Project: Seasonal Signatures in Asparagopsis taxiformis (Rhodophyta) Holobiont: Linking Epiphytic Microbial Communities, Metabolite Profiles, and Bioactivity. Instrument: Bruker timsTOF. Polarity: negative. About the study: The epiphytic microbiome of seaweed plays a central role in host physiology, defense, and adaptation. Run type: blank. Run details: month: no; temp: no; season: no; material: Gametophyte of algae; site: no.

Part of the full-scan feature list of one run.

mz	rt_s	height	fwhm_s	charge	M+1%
408.856	504	1.3e3	16	-	-
528.802	506	1.3e3	15	-	-
418.863	514	1.1e3	9	-	-
556.803	515	1.2e3	13	-	-
414.851	516	1.5e3	15	-	-
299.044	519	1.2e3	5	-	-
452.815	520	1.2e3	9	-	-
528.803	522	1.2e3	6	-	-
606.780	532	1.4e3	26	-	-
381.870	536	1.5e3	15	-	-
142.996	538	1.2e3	10	-	-
520.816	540	1.4e3	7	-	-
375.870	542	1.4e3	8	-	-
284.868	544	1.4e3	39	-	-
384.876	544	1.4e3	21	-	-
368.885	545	1.3e3	7	-	-
556.800	546	1.5e3	27	-	-
450.819	547	1.4e3	12	-	-
410.826	557	1.2e3	8	-	-
156.921	558	1.2e3	11	-	-
156.921	567	1.1e3	13	-	-
641.176	570	1.3e3	10	-	-
319.232	573	1.3e3	4	-	-
248.895	577	1.4e3	13	-	-
261.060	585	1.4e3	43	-	-
156.955	595	1.4e3	26	-	-
367.163	596	1.3e3	22	-	-
327.179	601	1.4e3	26	-	-
468.229	603	1.3e3	16	-	-
365.218	608	1.4e3	14	-	-
659.282	613	1.4e3	8	-	-
236.106	615	1.3e3	19	-	-
392.313	618	1.3e3	17	-	-
455.272	618	1.2e3	14	-	-
590.339	625	1.4e3	30	-	-
481.302	625	1.2e3	19	-	-
294.180	626	1.2e3	14	-	-
442.265	627	1.5e3	28	-	-
563.249	629	1.2e3	9	-	-
127.001	630	1.4e3	10	-	-
387.247	630	1.4e3	40	-	-
457.258	630	1.3e3	9	-	-
569.329	630	1.2e3	19	-	-
241.075	633	1.3e3	8	-	-
517.291	634	1.2e3	12	-	-
313.295	636	1.4e3	17	-	-
152.884	637	1.3e3	11	-	-
332.292	639	1.4e3	30	-	-
135.895	640	1.3e3	19	-	-
150.887	640	1.3e3	11	-	-
469.237	641	1.5e3	11	-	-
176.950	643	1.3e3	7	-	-
200.891	644	1.5e3	7	-	-
156.955	646	1.3e3	7	-	-
430.216	648	1.4e3	12	-	-
354.860	656	1.4e3	19	-	-
335.900	662	1.4e3	28	-	-
162.894	663	1.4e3	8	-	-
652.790	663	1.2e3	22	-	-
646.786	664	1.3e3	7	-	-
629.786	670	1.3e3	18	-	-
641.779	670	1.2e3	4	-	-
534.817	671	1.3e3	6	-	-
428.838	672	1.5e3	18	-	-
596.786	673	1.3e3	12	-	-
395.851	674	1.5e3	17	-	-
662.770	675	1.5e3	28	-	-
331.895	677	1.4e3	13	-	-
734.736	678	1.4e3	23	-	-
523.821	680	1.3e3	28	-	-
192.912	680	1.3e3	22	-	-
584.791	684	1.2e3	7	-	-
426.842	689	1.2e3	10	-	-
304.902	695	1.3e3	20	-	-
158.944	703	1.3e3	8	-	-
255.233	707	1.5e3	22	-	-
311.893	715	1.2e3	7	-	-
414.850	729	1.1e3	8	-	-
142.996	742	1.3e3	8	-	-
361.870	744	1.3e3	14	-	-
410.827	744	1.2e3	6	-	-
330.879	744	1.1e3	20	-	-
384.876	748	1.3e3	9	-	-
470.838	750	1.4e3	69	-	-
255.233	750	1.4e3	17	-	-
467.832	754	1.2e3	15	-	-
408.855	755	1.4e3	10	-	-
540.812	757	1.5e3	15	-	-
520.815	757	1.2e3	11	-	-
523.820	760	1.2e3	11	-	-
528.802	762	1.3e3	12	-	-
414.850	764	1.4e3	7	-	-
286.891	766	1.4e3	9	-	-
308.885	767	1.3e3	24	-	-
264.926	767	1.2e3	9	-	-
384.876	767	1.1e3	5	-	-
116.951	770	1.4e3	16	-	-
467.832	778	1.2e3	7	-	-
520.814	778	1.1e3	6	-	-
450.821	779	1.5e3	38	-	-
540.808	783	1.5e3	8	-	-
381.869	785	1.4e3	21	-	-
556.796	785	1.2e3	8	-	-
344.853	787	1.2e3	17	-	-
606.780	789	1.4e3	57	-	-
436.839	791	1.2e3	7	-	-
156.921	793	1.2e3	24	-	-
628.769	794	1.2e3	6	-	-
350.840	797	1.3e3	15	-	-
628.771	801	1.1e3	6	-	-
172.843	808	1.3e3	11	-	-
281.249	811	1.4e3	21	-	-
473.385	812	1.4e3	13	-	-
429.247	816	1.5e3	10	-	-
467.287	819	1.3e3	14	-	-
156.921	822	1.3e3	12	-	-
354.860	822	1.1e3	10	-	-
350.840	825	1.4e3	28	-	-
436.836	837	1.4e3	8	-	-
596.785	839	1.1e3	7	-	-
410.826	840	1.3e3	13	-	-
620.786	842	1.4e3	14	-	-
335.901	842	1.4e3	29	-	-
559.816	843	1.5e3	16	-	-
584.791	844	1.2e3	8	-	-
368.884	846	1.5e3	50	-	-
587.800	846	1.4e3	6	-	-
640.782	847	1.4e3	31	-	-
134.973	849	1.5e3	19	-	-
189.943	849	1.1e3	9	-	-
390.832	850	1.2e3	10	-	-
580.813	851	1.4e3	31	-	-
246.931	851	1.3e3	23	-	-
138.911	857	1.4e3	6	-	-
620.786	857	1.1e3	8	-	-
584.792	858	1.3e3	14	-	-
405.848	858	1.3e3	8	-	-
361.870	861	1.4e3	9	-	-
118.927	862	1.1e3	12	-	-
467.835	864	1.2e3	26	-	-
528.804	865	1.3e3	10	-	-
134.973	869	1.5e3	14	-	-
255.233	869	1.2e3	6	-	-
246.931	871	1.2e3	13	-	-
304.902	876	1.4e3	10	-	-
414.851	882	1.5e3	27	-	-
118.952	887	1.3e3	10	-	-
361.868	889	1.4e3	5	-	-
246.929	892	1.3e3	6	-	-
